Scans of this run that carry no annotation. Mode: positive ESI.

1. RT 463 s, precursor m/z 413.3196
411.206 (59), 399.226 (56), 397.317 (59), 394.398 (54), 387.050 (59), 384.937 (74), 370.799 (56), 368.318 (60), 316.178 (65), 273.034 (83), 212.175 (74), 175.144 (65), 165.024 (57), 82.025 (100)

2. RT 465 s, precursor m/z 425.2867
425.281 (100), 423.520 (44), 423.295 (42), 407.357 (45), 339.173 (42), 313.262 (39), 268.168 (37), 262.086 (50), 239.153 (50), 184.885 (42), 178.117 (36), 153.124 (40), 140.072 (41), 116.050 (44)

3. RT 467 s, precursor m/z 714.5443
714.534 (66), 621.593 (61), 612.188 (56), 591.355 (54), 527.273 (59), 360.962 (78), 319.350 (56), 283.265 (77), 283.178 (83), 239.153 (61), 199.123 (54), 177.111 (57), 169.198 (58), 89.056 (100)

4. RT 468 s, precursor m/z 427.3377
427.338 (100), 425.293 (32), 411.320 (15), 409.246 (16), 397.885 (16), 365.289 (15), 351.239 (16), 331.358 (19), 320.221 (16), 313.899 (18), 248.098 (29), 242.841 (17), 179.063 (16), 161.102 (19)

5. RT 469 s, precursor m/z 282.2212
282.221 (100), 264.134 (9), 254.997 (13), 252.145 (23), 248.957 (5), 212.138 (23), 211.143 (16), 210.127 (12), 177.110 (22), 80.945 (18)

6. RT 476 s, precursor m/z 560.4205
560.423 (100), 557.470 (11), 541.325 (11), 540.405 (9), 490.251 (11), 436.821 (8), 394.064 (12), 391.255 (10), 389.280 (12), 333.221 (11), 269.296 (10), 251.120 (9), 233.175 (10), 191.186 (11)

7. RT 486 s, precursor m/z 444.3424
444.344 (100), 441.315 (36), 414.316 (28), 409.314 (27), 407.839 (28), 401.772 (26), 370.309 (42), 341.248 (36), 311.154 (26), 245.151 (28), 155.069 (26), 115.116 (26), 105.069 (30), 79.060 (31)

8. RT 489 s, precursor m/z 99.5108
99.512 (100)

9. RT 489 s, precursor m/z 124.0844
124.084 (100), 123.093 (46)

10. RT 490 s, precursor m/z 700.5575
700.567 (100), 683.488 (35), 605.272 (35), 512.007 (35), 349.282 (35), 332.818 (48), 311.232 (43), 295.701 (35), 295.284 (46), 295.223 (37), 232.126 (37), 183.094 (34), 177.111 (41), 133.084 (35)

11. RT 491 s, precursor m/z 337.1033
337.103 (100), 319.290 (13), 308.904 (16), 294.131 (22), 291.817 (21), 249.149 (24), 187.110 (17), 175.145 (14), 165.881 (22), 116.975 (16), 115.969 (25)

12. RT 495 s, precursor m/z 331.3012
331.302 (100), 329.211 (49), 296.241 (45), 290.826 (32), 267.222 (38), 196.972 (30), 190.045 (36), 158.985 (34), 150.067 (34), 149.061 (34), 135.078 (43), 113.076 (37), 84.936 (39), 77.002 (36)

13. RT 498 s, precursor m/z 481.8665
479.349 (59), 463.402 (65), 435.354 (56), 341.307 (59), 298.738 (58), 290.237 (59), 243.185 (64), 214.155 (59), 175.131 (87), 173.154 (100), 115.082 (56), 101.094 (62), 99.118 (58), 81.032 (59)

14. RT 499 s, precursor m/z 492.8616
331.229 (27), 316.306 (28), 243.180 (26), 233.169 (40), 231.197 (35), 230.156 (28), 214.160 (46), 185.134 (27), 175.131 (31), 173.152 (78), 117.089 (53), 115.110 (100), 101.093 (30), 81.030 (39)

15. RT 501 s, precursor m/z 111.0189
109.517 (100), 108.668 (15), 108.516 (59), 106.013 (26), 102.674 (14), 99.509 (64), 97.008 (88), 90.503 (40)

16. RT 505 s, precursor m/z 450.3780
435.418 (35), 434.394 (33), 415.261 (34), 406.364 (36), 405.357 (100), 341.050 (41), 300.290 (41), 254.144 (45), 224.109 (39), 208.138 (39), 195.119 (38), 172.997 (36), 133.085 (32), 89.056 (39)

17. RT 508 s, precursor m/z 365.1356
365.134 (100), 342.241 (23), 324.319 (36), 322.295 (45), 315.017 (45), 310.125 (25), 297.115 (42), 265.163 (30), 251.120 (22), 194.993 (27), 176.020 (36), 156.135 (40), 151.095 (36), 141.164 (23)

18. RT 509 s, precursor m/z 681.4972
681.489 (100), 678.944 (42), 675.964 (43), 673.486 (56), 672.958 (40), 459.337 (39), 455.163 (40), 452.401 (39), 341.337 (42), 309.156 (38), 295.688 (50), 204.085 (40), 177.116 (49), 149.061 (47)

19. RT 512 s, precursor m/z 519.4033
511.398 (33), 510.887 (32), 291.217 (50), 243.171 (24), 233.168 (28), 232.188 (24), 231.192 (33), 214.154 (68), 191.156 (26), 175.133 (32), 173.153 (89), 117.091 (73), 115.111 (100), 81.029 (31)

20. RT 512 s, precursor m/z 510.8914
389.299 (36), 342.984 (32), 233.172 (81), 231.190 (45), 222.135 (33), 217.167 (37), 214.153 (52), 175.131 (93), 175.092 (31), 174.157 (35), 173.152 (70), 117.088 (69), 115.110 (100), 81.028 (60)

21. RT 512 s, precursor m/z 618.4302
618.433 (99), 616.463 (46), 615.958 (100), 615.439 (64), 609.387 (42), 607.952 (71), 607.436 (49), 378.808 (42), 274.175 (47), 199.087 (43), 177.112 (54), 133.084 (94), 124.076 (43), 87.043 (46)

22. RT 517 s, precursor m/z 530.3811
530.378 (60), 521.869 (43), 521.374 (70), 519.878 (61), 518.896 (47), 395.224 (46), 340.224 (44), 336.256 (58), 333.790 (39), 210.117 (35), 144.072 (35), 133.085 (100), 131.076 (37), 89.058 (50)

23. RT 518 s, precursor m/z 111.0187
109.517 (52), 108.871 (14), 108.516 (100), 101.511 (37), 100.506 (54), 99.509 (91), 74.938 (51)

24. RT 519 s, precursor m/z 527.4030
524.344 (93), 521.847 (71), 518.892 (100), 494.788 (61), 479.382 (61), 395.209 (68), 384.226 (79), 310.367 (63), 284.173 (67), 230.156 (75), 210.136 (69), 199.126 (60), 133.108 (62), 102.063 (87)

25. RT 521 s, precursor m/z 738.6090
738.618 (34), 722.588 (25), 721.583 (18), 649.510 (20), 582.937 (17), 425.323 (18), 362.298 (16), 311.239 (18), 289.232 (30), 254.972 (18), 217.181 (22), 177.112 (19), 145.121 (100), 99.118 (19)

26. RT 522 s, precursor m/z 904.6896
904.688 (100), 887.667 (17), 864.678 (15), 395.375 (16), 320.912 (15), 288.026 (16), 177.112 (22), 158.970 (20), 133.083 (26), 125.130 (16), 115.076 (16), 113.128 (24), 99.110 (14), 89.058 (25)

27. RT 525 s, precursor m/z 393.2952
393.294 (85), 281.178 (34), 275.270 (66), 235.079 (34), 184.887 (28), 169.044 (35), 167.030 (32), 159.135 (35), 151.094 (28), 149.021 (100), 133.099 (44), 115.050 (29), 113.131 (35), 81.072 (34)

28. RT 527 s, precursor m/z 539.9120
493.409 (43), 407.291 (36), 298.814 (36), 271.228 (38), 233.169 (58), 232.192 (55), 231.193 (68), 175.135 (48), 175.131 (49), 173.151 (97), 117.090 (87), 115.112 (100), 99.081 (36), 81.030 (36)

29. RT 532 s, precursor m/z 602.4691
602.469 (100), 600.957 (16), 600.815 (16), 550.111 (22), 338.847 (23), 337.090 (15), 284.803 (16), 283.292 (21), 261.119 (18), 219.138 (21), 197.081 (16), 143.093 (17), 111.110 (16), 82.947 (17)

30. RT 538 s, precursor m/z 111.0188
106.021 (19), 92.948 (88), 89.000 (100)

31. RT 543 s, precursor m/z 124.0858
124.153 (4), 124.087 (100), 124.033 (18), 123.963 (19), 123.097 (19)

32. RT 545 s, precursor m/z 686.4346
686.433 (100), 684.045 (28), 683.551 (27), 666.474 (27), 563.409 (37), 458.817 (35), 365.285 (38), 352.901 (29), 286.153 (32), 253.213 (26), 243.210 (31), 217.950 (29), 205.126 (46), 133.087 (32)

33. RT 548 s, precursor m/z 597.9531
482.377 (26), 347.277 (44), 241.205 (33), 233.172 (27), 231.195 (31), 226.950 (24), 214.154 (67), 185.134 (39), 175.133 (35), 174.156 (45), 173.153 (89), 117.089 (83), 115.111 (100), 81.033 (24)

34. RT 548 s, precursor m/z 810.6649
794.650 (18), 793.679 (22), 793.636 (17), 577.476 (17), 441.301 (21), 433.408 (17), 361.300 (18), 294.158 (17), 290.238 (23), 289.231 (23), 173.159 (16), 147.051 (25), 146.125 (16), 145.121 (100)

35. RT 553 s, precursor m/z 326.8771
325.275 (30), 305.921 (28), 283.962 (29), 279.906 (36), 269.959 (45), 251.918 (32), 238.883 (27), 205.123 (34), 184.876 (31), 158.962 (68), 142.943 (53), 133.082 (46), 107.962 (34), 90.979 (100)

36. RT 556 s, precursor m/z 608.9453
606.461 (47), 605.722 (26), 598.465 (35), 469.028 (26), 289.253 (27), 272.195 (31), 249.205 (29), 243.175 (54), 233.175 (45), 226.958 (26), 214.153 (29), 173.153 (94), 117.093 (44), 115.112 (100)

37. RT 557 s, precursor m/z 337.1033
337.107 (100), 321.310 (36), 269.864 (26), 255.124 (34), 245.182 (24), 218.864 (31), 215.066 (31), 185.179 (33), 184.884 (27), 170.888 (46), 169.995 (40), 164.917 (31), 82.942 (28), 80.941 (40)

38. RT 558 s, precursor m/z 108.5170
108.518 (93), 108.102 (19), 107.967 (100)

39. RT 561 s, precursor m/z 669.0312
447.724 (25), 437.844 (39), 404.743 (25), 383.913 (26), 339.290 (25), 283.261 (100), 243.188 (25), 227.206 (31), 226.946 (38), 221.143 (28), 174.146 (25), 144.086 (27), 135.078 (25), 117.091 (25)

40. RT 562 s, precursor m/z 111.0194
97.007 (100), 89.000 (51), 88.005 (75), 79.005 (66)

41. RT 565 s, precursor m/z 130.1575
130.158 (100), 120.028 (12), 111.011 (19), 110.959 (14), 104.878 (27)

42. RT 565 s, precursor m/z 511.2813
511.281 (46), 509.531 (28), 469.369 (21), 306.905 (18), 283.178 (27), 250.865 (25), 226.939 (19), 175.958 (19), 167.094 (22), 163.112 (19), 158.957 (21), 142.938 (100), 115.073 (20), 80.948 (21)

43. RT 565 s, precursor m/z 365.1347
365.135 (100), 347.346 (49), 295.093 (45), 294.881 (41), 252.874 (31), 251.154 (31), 242.853 (33), 228.923 (35), 226.950 (35), 184.890 (78), 159.961 (40), 158.970 (35), 128.150 (37), 98.970 (41)

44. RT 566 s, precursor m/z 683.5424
683.539 (100), 681.545 (88), 678.156 (42), 673.933 (43), 643.965 (41), 618.388 (43), 591.254 (47), 454.734 (51), 356.088 (42), 355.810 (43), 269.247 (66), 266.855 (40), 199.120 (45), 132.102 (46)

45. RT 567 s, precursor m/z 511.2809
511.285 (40), 469.371 (27), 465.766 (20), 426.812 (21), 420.771 (23), 418.739 (21), 376.814 (20), 318.115 (20), 287.190 (22), 237.220 (21), 190.895 (24), 160.946 (23), 158.069 (20), 142.938 (100)

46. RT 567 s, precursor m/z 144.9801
144.982 (61), 131.958 (52), 121.963 (100), 103.952 (50)

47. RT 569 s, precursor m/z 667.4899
667.485 (91), 665.515 (50), 664.542 (39), 664.506 (41), 301.218 (48), 283.265 (74), 243.181 (67), 233.174 (39), 214.153 (58), 175.129 (41), 174.157 (41), 173.149 (100), 117.089 (36), 115.112 (43)

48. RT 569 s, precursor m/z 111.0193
106.027 (100), 102.848 (36), 100.009 (72), 98.013 (57)

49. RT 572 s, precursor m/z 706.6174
706.622 (38), 705.032 (43), 703.494 (32), 405.243 (39), 310.277 (32), 309.269 (39), 296.262 (31), 284.260 (36), 283.262 (100), 269.246 (90), 255.227 (32), 243.009 (37), 236.239 (32), 205.157 (35)

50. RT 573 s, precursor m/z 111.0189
108.516 (59), 99.511 (100), 88.143 (5)

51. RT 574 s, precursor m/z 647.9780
645.440 (70), 579.461 (82), 427.415 (75), 343.216 (82), 284.833 (74), 283.269 (100), 232.905 (93), 216.936 (73), 185.111 (73), 174.151 (70), 173.153 (69), 117.089 (83), 116.116 (82), 115.075 (71)

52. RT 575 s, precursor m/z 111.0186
109.018 (75), 107.012 (76), 106.017 (62), 100.047 (35), 98.958 (58), 97.008 (100)

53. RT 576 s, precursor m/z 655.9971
289.236 (19), 241.206 (14), 233.170 (22), 232.177 (28), 231.191 (30), 214.156 (42), 214.117 (18), 175.132 (28), 173.153 (56), 171.176 (18), 133.094 (14), 117.091 (62), 115.109 (100), 101.098 (18)

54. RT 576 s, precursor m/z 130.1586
130.156 (100), 111.021 (12), 110.896 (1), 106.013 (16)

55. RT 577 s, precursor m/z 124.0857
124.086 (100), 103.954 (13)

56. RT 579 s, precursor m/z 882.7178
882.722 (78), 880.733 (58), 878.647 (38), 878.600 (45), 866.709 (41), 839.841 (34), 819.553 (35), 649.509 (37), 505.406 (46), 421.784 (35), 289.234 (62), 283.259 (100), 145.121 (74), 117.093 (37)

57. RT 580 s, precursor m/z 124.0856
124.086 (100), 83.063 (26)

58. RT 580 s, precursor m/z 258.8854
257.163 (15), 257.128 (32), 158.957 (32), 90.976 (100)

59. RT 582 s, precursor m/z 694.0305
694.035 (94), 692.502 (31), 685.010 (45), 567.341 (31), 352.806 (35), 330.234 (38), 300.234 (31), 298.738 (32), 265.159 (30), 190.901 (31), 174.157 (43), 173.154 (70), 117.088 (53), 115.110 (100)

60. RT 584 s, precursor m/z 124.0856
124.087 (100), 103.959 (17)

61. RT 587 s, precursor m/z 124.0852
124.088 (100), 124.036 (10), 123.959 (8), 123.092 (17), 123.066 (14)

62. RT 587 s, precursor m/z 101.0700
101.391 (9), 101.069 (100)

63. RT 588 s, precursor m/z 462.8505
460.428 (24), 455.829 (27), 342.826 (28), 297.146 (33), 296.865 (30), 265.179 (23), 256.959 (30), 242.857 (34), 226.948 (100), 200.948 (23), 184.882 (33), 158.965 (29), 151.104 (35), 113.133 (42)

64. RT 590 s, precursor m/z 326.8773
312.183 (18), 267.105 (35), 260.945 (23), 258.875 (39), 198.952 (22), 190.895 (19), 158.963 (43), 155.959 (19), 128.950 (38), 124.961 (24), 116.964 (26), 108.993 (26), 90.991 (32), 90.975 (100)

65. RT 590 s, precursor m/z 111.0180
101.011 (72), 100.013 (73), 97.948 (21), 97.007 (100)

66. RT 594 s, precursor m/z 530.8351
475.295 (25), 439.163 (24), 418.865 (20), 394.920 (19), 325.790 (20), 295.093 (26), 284.799 (22), 256.971 (20), 227.952 (21), 226.947 (100), 158.965 (20), 107.962 (25), 90.974 (25), 86.100 (26)

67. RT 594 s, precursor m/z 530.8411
418.878 (50), 364.783 (48), 362.925 (50), 336.922 (44), 326.908 (56), 302.847 (42), 296.868 (42), 227.952 (39), 226.951 (100), 200.945 (52), 184.901 (44), 158.965 (85), 120.991 (47), 90.973 (86)

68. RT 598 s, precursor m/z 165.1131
165.111 (100), 152.972 (40), 147.968 (28), 145.951 (22), 145.002 (26), 137.961 (23), 135.962 (25), 133.960 (43), 125.090 (36), 123.952 (28), 120.984 (12), 118.961 (19), 107.059 (31), 102.975 (32)

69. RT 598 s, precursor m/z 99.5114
98.006 (41), 97.027 (43), 97.009 (100), 96.006 (13), 91.026 (18), 89.000 (15), 88.022 (78), 88.003 (73), 87.003 (15), 80.989 (12), 80.003 (20), 79.016 (13)

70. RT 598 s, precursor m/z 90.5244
89.024 (6), 88.042 (11), 88.023 (86), 87.983 (8), 87.966 (10), 87.001 (9), 79.017 (100)

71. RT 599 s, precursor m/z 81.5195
79.516 (53), 79.246 (25), 79.015 (100)

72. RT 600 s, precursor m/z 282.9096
277.792 (15), 260.063 (20), 259.894 (100), 254.896 (16), 250.913 (16), 242.895 (14), 236.877 (43), 231.897 (41), 219.862 (35), 218.866 (16), 214.896 (15), 192.885 (14), 190.870 (28), 172.855 (26)

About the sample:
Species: Homo sapiens
Mass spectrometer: maXis
Sample: method: C18 positive ESI, maXis Q-TOF; treatment: personal products resumed; clinical group: healthy; material: skin swab, Arm; time: week 9
Data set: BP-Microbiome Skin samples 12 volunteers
